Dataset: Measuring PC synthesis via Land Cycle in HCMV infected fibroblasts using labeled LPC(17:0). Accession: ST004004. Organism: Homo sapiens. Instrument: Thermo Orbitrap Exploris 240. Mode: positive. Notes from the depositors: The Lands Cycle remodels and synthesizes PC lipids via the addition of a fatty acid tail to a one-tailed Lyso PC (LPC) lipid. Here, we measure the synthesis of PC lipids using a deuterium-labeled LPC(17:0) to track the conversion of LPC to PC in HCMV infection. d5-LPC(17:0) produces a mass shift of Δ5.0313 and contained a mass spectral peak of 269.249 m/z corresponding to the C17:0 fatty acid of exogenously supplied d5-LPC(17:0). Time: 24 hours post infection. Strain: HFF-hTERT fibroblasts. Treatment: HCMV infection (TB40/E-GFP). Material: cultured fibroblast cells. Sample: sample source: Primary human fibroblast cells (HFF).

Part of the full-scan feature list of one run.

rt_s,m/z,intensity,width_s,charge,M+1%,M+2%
373,934.6400,1.3e5,4,1,63,20
373,708.5623,1.2e5,4,1,45,-
373,1249.7392,7.2e5,4,1,67,31
373,1010.6623,6.6e4,4,1,61,-
374,1227.7572,7.7e5,4,1,65,31
374,676.4915,2.7e5,10,1,34,-
374,1244.7837,2.0e5,4,1,71,27
374,1169.7511,5.6e5,4,1,65,29
374,1191.7328,4.0e5,4,1,60,24
374,750.5646,1.8e5,13,-,-,-
374,757.4993,8.9e4,6,-,-,-
374,1186.7793,7.1e4,3,1,81,-
375,838.5596,9.0e5,8,1,48,-
375,366.3731,5.1e5,11,1,23,-
375,775.5680,2.8e5,23,-,-,-
375,865.4971,2.0e5,8,1,67,-
375,821.5332,1.9e5,11,1,55,-
375,506.4203,1.9e5,23,1,29,-
375,385.2740,1.1e5,8,1,27,-
375,850.2515,1.0e5,4,1,74,59
375,1213.7155,8.0e4,4,1,76,-
375,826.5430,7.2e4,4,-,-,-
376,843.5153,5.5e5,8,1,53,-
376,599.4282,6.7e4,4,-,-,-
376,226.2529,1.4e5,4,-,-,-
376,679.5986,1.0e5,7,-,-,-
377,843.6670,2.1e5,4,1,51,15
377,795.5150,1.7e5,9,-,-,-
377,549.4876,9.5e4,7,1,44,-
377,831.4989,7.6e4,4,1,51,-
377,773.5298,7.6e4,7,-,-,-
378,1040.6727,3.2e5,4,1,56,24
378,1062.6545,1.6e5,4,1,60,-
378,791.5633,1.0e5,10,-,-,-
378,1181.7512,5.5e5,4,1,58,-
378,441.2976,4.3e5,21,1,30,-
378,1203.7331,2.9e5,4,1,69,-
378,664.4915,2.3e5,8,1,40,-
378,717.5540,1.6e5,7,1,61,-
378,803.5228,1.3e5,8,1,45,-
378,1225.7155,7.2e4,4,1,55,-
379,664.5354,1.3e5,3,1,56,-
379,814.5581,1.1e5,12,1,62,-
379,736.5491,1.1e5,20,-,-,-
379,566.4544,1.0e5,11,1,43,-
379,669.5229,9.7e4,8,1,38,-
379,779.5962,9.0e4,15,-,-,-
379,722.5330,8.7e4,12,1,55,-
379,817.4985,8.1e4,13,1,66,-
379,497.3816,7.0e4,33,-,-,-
379,721.5860,6.9e4,6,-,-,-
379,520.4361,8.4e5,16,1,35,6
379,783.5147,4.4e5,6,1,42,12
379,778.5596,3.4e5,6,1,44,14
379,507.3656,2.5e5,14,1,34,-
379,503.4138,2.5e5,13,-,-,-
379,790.5594,2.1e5,8,-,-,-
379,761.5317,2.0e5,6,1,46,14
379,805.6141,1.3e5,19,-,-,-
379,566.4181,1.3e5,5,-,-,-
379,325.2737,1.2e5,10,-,-,-
379,522.4879,6.7e4,9,-,-,-
380,826.5588,1.4e5,5,1,58,-
380,805.4969,1.4e5,6,1,45,-
380,879.4975,1.2e5,6,1,51,-
380,719.5071,1.2e5,4,-,-,-
380,796.5183,1.2e5,9,1,30,-
380,831.5156,8.7e4,6,-,-,-
380,399.3471,8.4e4,4,-,-,-
381,857.5152,3.6e5,7,1,54,-
381,840.5710,2.2e5,10,-,-,-
381,900.5604,1.1e5,6,1,62,-
381,1229.7742,9.0e4,4,1,68,-
381,1252.7595,8.6e4,5,-,-,-
381,421.3292,7.7e4,4,-,-,-
381,915.4976,7.2e4,4,-,-,-
381,852.5597,4.8e5,6,1,50,14
382,888.5596,3.6e5,5,1,45,-
382,721.6454,3.4e5,9,1,45,-
382,575.5034,3.3e5,8,1,43,-
382,799.6409,2.0e5,4,1,52,-
382,893.5145,2.0e5,5,1,51,-
382,268.2999,1.3e5,14,1,21,-
382,793.6108,7.6e4,25,-,-,-
382,743.5218,7.0e4,8,-,-,-
382,367.3360,7.0e4,6,-,-,-
383,502.4103,7.7e5,13,-,-,-
383,697.5255,5.7e5,7,1,47,11
383,876.5598,5.0e5,4,1,45,-
383,800.5801,3.9e5,23,1,49,-
383,881.5147,2.6e5,5,1,55,-
383,835.5332,2.2e5,8,1,48,17
383,804.6106,2.1e5,19,-,-,-
383,341.2687,2.1e5,16,-,-,-
383,599.5036,2.0e5,4,-,-,-
383,572.4885,1.8e5,13,-,-,-
383,788.5800,1.8e5,19,1,46,-
383,536.2197,1.7e5,4,1,36,-
383,1072.6565,1.7e5,4,1,66,-
383,440.4099,1.6e5,4,1,30,-
383,1041.7048,1.5e5,4,1,62,-
383,859.5323,1.5e5,4,1,61,-
383,592.4706,1.2e5,11,1,37,-
383,582.2073,1.2e5,3,1,44,-
383,1006.6671,1.2e5,3,-,-,-
383,871.5340,1.1e5,6,-,-,-
383,864.5738,1.1e5,5,-,-,-
383,611.5038,1.1e5,4,1,46,-
383,841.5778,9.9e4,6,1,43,-
383,694.5234,9.7e4,3,-,-,-
383,544.4572,9.4e4,5,1,32,-
383,903.4974,9.2e4,4,1,52,-
383,1125.7983,9.0e4,3,-,-,-
383,1108.6302,8.7e4,3,1,73,-
383,1104.6196,7.9e4,3,-,-,-
383,588.5094,7.5e4,6,-,-,-
383,1176.6189,7.3e4,4,-,-,-
383,1090.6675,2.5e5,4,1,62,-
383,1114.6469,1.4e5,4,1,71,-
383,765.5131,7.3e4,6,-,-,-
383,490.2289,6.5e4,30,-,-,-
384,771.5144,4.4e5,6,1,46,-
384,1241.7730,2.3e5,4,1,59,30
384,1263.7550,2.1e5,4,1,67,28
384,1183.7663,2.0e5,5,1,75,24
384,793.4968,1.8e5,4,1,38,-
384,252.2685,9.8e4,5,-,-,-
384,731.5215,9.1e4,5,-,-,-
384,766.5596,3.2e5,6,1,56,-
384,395.3497,2.7e5,4,1,21,-
384,1205.7493,1.4e5,4,1,66,38
384,734.5695,7.2e4,10,-,-,-
385,749.5303,2.5e5,6,1,44,-
385,926.5751,2.2e5,5,1,50,-
385,608.4652,1.8e5,9,1,41,-
385,373.3675,1.5e5,4,-,-,-
385,780.5400,1.3e5,22,-,-,-
385,534.4517,1.2e5,13,-,-,-
385,313.2737,1.2e5,9,-,-,-
385,1003.7767,9.3e4,4,-,-,-
385,535.4552,7.8e4,3,-,-,-
385,502.3929,6.9e4,3,-,-,-
386,823.5322,2.8e5,6,1,50,-
386,816.5746,1.4e5,11,1,58,-
386,878.6193,1.2e5,4,1,61,-
386,864.5609,1.2e5,3,1,57,-
386,869.5150,8.6e4,4,1,55,-
386,900.6019,8.5e4,4,-,-,-
386,861.4840,7.7e4,5,-,-,-
386,690.5071,6.4e5,13,1,39,-
386,840.5584,5.0e5,6,1,49,15
386,563.5034,4.7e5,6,1,40,13
386,845.5137,4.1e5,7,1,52,19
386,748.5489,2.9e5,15,-,-,-
386,755.6170,1.0e5,3,1,50,-
386,804.5747,7.8e4,13,-,-,-
387,625.5191,5.0e5,5,1,40,11
387,696.5417,1.2e5,15,-,-,-
387,986.6687,8.5e4,4,1,76,-
387,425.3393,7.2e4,4,-,-,-
387,997.4992,7.1e4,4,-,-,-
388,399.1779,4.3e5,123,-,-,-
388,885.5487,4.1e5,6,1,62,-
388,929.5127,3.0e5,6,1,55,-
388,433.3312,1.5e5,14,-,-,-
388,867.4958,1.2e5,6,1,52,-
388,1195.7676,1.2e5,3,1,65,-
388,455.3132,6.9e4,6,-,-,-
389,702.5076,5.3e5,13,1,45,-
389,695.5387,2.4e5,11,-,-,-
389,684.5418,2.0e5,9,1,36,-
389,399.3835,9.9e4,4,-,-,-
389,751.5674,8.7e4,8,-,-,-
389,1217.7494,8.1e4,3,1,44,-
389,756.4788,7.0e4,9,-,-,-
390,339.2894,8.7e5,9,1,26,-
390,775.5471,7.7e5,8,1,50,12
390,819.5126,4.1e5,5,1,58,-
390,634.4807,1.8e5,11,1,53,-
390,700.4892,1.7e5,8,-,-,-
390,876.6683,1.3e5,6,1,50,-
390,421.3652,1.3e5,4,1,37,-
390,887.4996,1.2e5,6,1,53,-
390,759.5150,1.1e5,3,-,-,-
390,813.4970,1.1e5,5,-,-,-
390,881.4828,9.2e4,3,-,-,-
390,755.5954,8.1e4,8,1,50,-
390,738.5640,7.9e4,7,1,71,-
390,736.5490,6.7e4,10,-,-,-
390,723.5409,5.4e5,8,1,45,-
390,959.7508,1.5e5,5,1,63,30
390,359.2048,1.2e5,64,-,-,-
390,552.1602,8.1e4,5,-,-,-
390,791.5295,7.8e4,9,-,-,-
391,893.5132,1.4e5,8,-,-,-
391,467.4934,7.1e4,6,-,-,-
391,366.3731,8.5e5,4,1,26,-
391,683.5384,4.9e5,9,-,-,-
391,640.5875,3.6e5,4,1,37,-
391,551.5029,1.2e5,3,-,-,-
392,1026.6934,5.7e5,4,1,53,18
392,703.5659,5.3e5,8,1,17,-
392,919.5299,4.1e5,5,1,57,30
392,1048.6750,3.6e5,4,1,60,26
392,885.6465,3.2e5,4,1,63,-
392,637.5193,1.9e5,6,1,55,-
392,734.4967,1.8e5,15,1,44,-
392,769.6117,1.2e5,6,1,33,-
392,656.5827,8.9e4,4,-,-,-
392,749.5535,8.8e4,13,-,-,-
392,807.5569,8.4e4,6,-,-,-
392,1260.8138,8.0e4,3,-,-,-
392,934.5499,6.9e4,3,-,-,-
392,662.5128,6.9e4,11,-,-,-
393,866.5750,7.9e5,9,1,52,17
393,914.5751,7.3e5,5,1,61,-
393,801.5528,5.9e5,4,1,56,13
393,589.5190,5.0e5,9,1,40,13
393,1265.7706,2.5e5,4,1,63,27
393,764.5786,1.5e5,18,1,60,-
393,963.7458,1.4e5,3,-,-,-
393,929.5935,1.4e5,6,1,52,-
393,699.5407,1.3e5,6,1,42,-
393,824.5792,1.2e5,10,-,-,-
393,844.6114,1.2e5,4,-,-,-
393,952.5936,1.1e5,3,-,-,-
393,828.5616,9.0e4,4,1,54,-
393,711.5868,8.7e4,4,-,-,-
393,708.5531,8.6e4,4,-,-,-
393,941.5122,8.6e4,4,1,87,-
393,520.5087,7.6e4,3,-,-,-
393,781.5409,7.5e4,14,-,-,-
393,871.5306,6.2e5,8,1,41,-
393,240.2686,5.4e5,5,1,19,-
393,849.5488,2.9e5,9,1,65,-
393,911.4981,2.2e5,4,1,45,-
393,1243.7883,2.1e5,4,1,74,-
393,985.4995,1.8e5,5,1,50,-
393,979.4820,1.3e5,4,-,-,-
393,699.2561,1.2e5,25,-,-,-
393,419.2430,9.1e4,14,-,-,-
393,925.2699,8.9e4,3,-,-,-
393,894.5161,7.5e4,13,-,-,-
393,738.5044,7.2e4,9,-,-,-
393,830.4937,6.8e4,5,-,-,-
394,917.5123,8.7e5,4,1,48,-
394,895.6062,4.5e5,4,1,55,16
394,974.6687,2.9e5,4,1,64,-
394,900.5612,2.7e5,4,1,50,-
394,445.3676,2.2e5,5,1,37,-
394,618.5500,1.5e5,4,1,45,-
394,480.4050,1.1e5,6,-,-,-
394,427.1726,9.1e4,51,-,-,-
395,757.5373,3.0e5,12,1,46,-
395,662.4762,1.4e5,8,1,47,-
395,807.5119,1.3e5,4,-,-,-
395,490.4618,9.5e4,4,-,-,-
395,926.2682,8.6e4,4,-,-,-
395,464.2640,8.5e4,16,-,-,-
395,924.2696,7.8e4,4,-,-,-
395,1060.6753,6.7e5,4,1,61,25
395,780.5747,4.7e5,4,1,44,-
395,785.5308,4.5e5,4,1,60,-
395,463.3781,4.0e5,6,1,31,-
395,711.5395,3.6e5,6,1,44,-
395,763.5466,3.3e5,4,1,44,19
395,1277.7712,2.3e5,4,1,64,-
395,915.7242,2.0e5,4,1,54,-
395,741.5516,1.8e5,8,-,-,-
395,327.2894,1.8e5,4,-,-,-
395,1255.7889,1.1e5,5,1,108,-
395,830.5904,1.0e5,8,-,-,-
395,864.6683,9.5e4,4,-,-,-
395,745.5374,8.1e4,3,-,-,-
395,786.6006,7.2e4,10,-,-,-
396,802.5955,6.9e5,11,1,52,-
396,710.5573,5.0e5,13,-,-,-
396,536.5037,4.8e5,6,1,33,-
396,818.5902,3.5e5,5,1,53,-
396,655.6347,2.3e5,7,1,42,-
396,502.3526,2.0e5,25,1,28,-
396,610.5766,1.8e5,5,1,39,-
396,576.4966,1.2e5,4,-,-,-
396,554.5143,1.1e5,5,-,-,-
396,686.5565,1.1e5,4,-,-,-
396,1197.7828,1.1e5,4,-,-,-
396,479.3195,9.6e4,25,-,-,-
396,794.4927,8.3e4,11,-,-,-
396,738.6240,8.3e4,5,-,-,-
396,521.3665,7.3e4,9,-,-,-
396,488.3004,6.7e4,4,-,-,-
396,963.6726,6.6e4,4,-,-,-
396,727.5080,2.1e5,11,-,-,-
397,601.5192,6.0e5,5,1,38,-
397,469.3651,2.8e5,4,1,35,-
397,938.6692,2.1e5,5,1,54,-
397,582.5500,1.1e5,8,-,-,-
397,899.4979,7.6e4,5,-,-,-
398,883.5307,8.1e5,5,1,53,-
398,548.5036,5.3e5,4,1,38,-
398,881.5126,5.0e5,5,1,54,-
398,823.5469,2.3e5,5,-,-,-
398,905.5130,1.9e5,6,1,60,-
398,875.4988,1.4e5,6,1,47,-
398,528.4065,1.1e5,12,-,-,-
398,845.5289,7.7e4,7,-,-,-
398,835.2396,6.6e4,25,-,-,-
398,916.5911,8.2e5,4,1,61,24
398,748.5121,4.8e5,18,-,-,-
398,921.5467,4.8e5,5,1,60,22
398,778.5375,4.5e5,14,1,46,-
398,726.5045,4.4e5,11,-,-,-
398,639.5348,2.2e5,6,-,-,-
398,734.5691,1.8e5,13,-,-,-
398,943.5283,1.4e5,4,-,-,-
398,949.5009,9.7e4,5,-,-,-
398,962.6692,9.6e4,4,-,-,-
398,469.2194,8.7e4,13,-,-,-
398,794.5537,7.2e4,8,-,-,-
398,829.6141,7.1e4,11,-,-,-
399,943.4837,9.2e4,6,-,-,-
400,716.5227,9.5e5,18,1,47,-
400,688.4916,2.4e5,16,1,45,-
400,1209.7826,2.3e5,5,1,78,37
400,400.1814,1.4e5,7,-,-,-
400,562.5194,8.8e4,4,-,-,-
400,738.5486,4.0e5,4,1,48,12
400,266.2842,2.5e5,6,-,-,-
400,871.6979,1.5e5,4,-,-,-
400,712.4911,1.1e5,6,-,-,-
400,1231.7653,1.0e5,5,1,70,-
400,736.4916,1.0e5,9,-,-,-
400,795.5521,8.6e4,3,-,-,-
400,711.5618,7.5e4,9,-,-,-
400,817.6867,6.7e4,5,-,-,-
401,512.5034,2.9e5,7,1,39,-
401,811.5440,9.0e4,6,-,-,-
401,710.4731,8.5e4,6,-,-,-
401,768.5730,1.3e5,4,-,-,-
401,795.6276,1.0e5,4,-,-,-
401,762.2193,9.5e4,12,-,-,-
402,343.0145,5.5e5,5,-,-,-
402,907.5286,5.2e5,5,1,58,-
402,864.6406,2.4e5,4,1,62,-
402,773.5295,2.1e5,4,-,-,-
402,886.6234,2.0e5,6,-,-,-
402,749.5147,2.0e5,15,-,-,-
402,489.2247,1.7e5,15,-,-,-
402,223.0273,1.7e5,3,-,-,-
402,753.5463,1.7e5,11,-,-,-
402,385.0442,1.6e5,3,-,-,-
402,299.0616,1.2e5,6,-,-,-
402,636.5926,1.2e5,6,-,-,-
402,975.5157,1.1e5,3,-,-,-
402,223.0637,9.0e4,6,-,-,-
402,789.5638,7.3e4,4,-,-,-
403,401.0755,9.2e5,5,1,36,24
403,466.1400,8.4e5,4,1,14,-
403,342.0169,7.8e5,4,-,-,-
403,489.1461,5.5e5,4,1,47,25
403,433.0819,5.2e5,4,1,26,-
403,371.0648,5.1e5,4,1,20,-
403,324.9863,4.6e5,4,-,-,-
403,342.9971,4.6e5,4,1,16,-
403,355.0701,3.1e5,4,-,-,-
403,449.1142,3.0e5,4,-,-,-
403,227.0223,2.3e5,5,-,-,-
403,919.5275,2.3e5,5,1,53,-
403,344.9763,1.8e5,3,-,-,-
403,357.0493,1.8e5,4,-,-,-
403,399.0598,1.7e5,4,-,-,-
403,770.4947,1.6e5,12,-,-,-
403,354.3733,1.6e5,3,-,-,-
403,737.5559,1.6e5,5,-,-,-
403,901.5149,1.6e5,3,-,-,-
403,241.0378,1.4e5,4,-,-,-
403,325.9857,1.1e5,3,-,-,-
403,786.5632,1.1e5,6,-,-,-
403,422.2174,1.1e5,30,-,-,-
403,492.4269,8.5e4,38,-,-,-
403,565.5191,5.4e5,5,1,32,-
403,225.0429,5.0e5,4,-,-,-
403,1235.7988,4.7e5,8,1,67,26
403,847.5304,4.0e5,4,1,55,-
403,461.1147,2.3e5,6,-,-,-
403,1257.7822,2.1e5,5,-,-,-
403,806.5906,1.4e5,3,-,-,-
403,209.0115,9.8e4,4,-,-,-
404,226.2529,6.1e5,4,1,18,-
404,842.5750,5.2e5,4,1,68,-
404,750.5640,4.8e5,9,-,-,-
404,766.5602,3.0e5,3,-,-,-
404,844.5092,2.3e5,8,-,-,-
404,447.0988,2.2e5,6,1,43,-
404,771.5163,1.3e5,3,-,-,-
404,796.5109,1.3e5,4,-,-,-
404,442.2284,1.1e5,3,-,-,-
404,869.5126,1.1e5,3,-,-,-
404,226.0424,9.8e4,3,-,-,-
405,1040.7086,8.5e5,5,1,61,26
